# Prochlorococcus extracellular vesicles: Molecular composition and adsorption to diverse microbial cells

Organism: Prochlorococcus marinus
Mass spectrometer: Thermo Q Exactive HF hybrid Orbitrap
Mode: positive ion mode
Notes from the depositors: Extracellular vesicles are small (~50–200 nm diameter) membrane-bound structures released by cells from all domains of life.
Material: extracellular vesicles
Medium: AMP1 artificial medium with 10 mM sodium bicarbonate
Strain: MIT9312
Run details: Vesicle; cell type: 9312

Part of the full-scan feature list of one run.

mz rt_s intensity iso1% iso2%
234.918 384 1.7e5 - -
202.975 384 5.7e4 - -
209.201 384 4.2e4 - -
141.202 385 5.0e4 - -
185.165 386 5.5e5 11 -
172.133 387 5.4e4 - -
195.149 388 5.4e4 - -
123.079 388 4.1e4 - -
266.173 390 4.6e4 - -
264.145 391 4.0e4 - -
261.160 391 3.9e4 - -
140.038 391 3.8e4 - -
181.170 392 3.7e5 - -
153.139 392 8.7e4 - -
432.280 392 5.7e4 - -
399.251 392 4.7e4 - -
239.175 392 3.8e4 - -
322.295 392 3.8e4 - -
252.207 393 1.0e5 - -
339.345 393 7.5e4 - -
281.163 393 7.0e4 - -
208.170 393 6.2e4 - -
340.882 393 4.8e4 - -
102.034 393 3.9e4 - -
680.480 393 3.9e4 - -
167.154 394 1.4e5 - -
228.196 394 9.7e4 - -
215.175 394 7.2e4 - -
230.194 394 3.8e4 - -
273.298 395 4.1e4 - -
91.051 399 3.8e4 - -
530.143 400 5.6e4 - -
115.051 400 4.0e4 - -
224.176 401 5.4e4 - -
165.102 401 4.4e4 - -
199.181 402 5.0e5 14 -
211.144 402 1.0e5 - -
415.212 402 7.7e4 - -
175.108 402 5.2e4 - -
165.139 402 4.6e4 - -
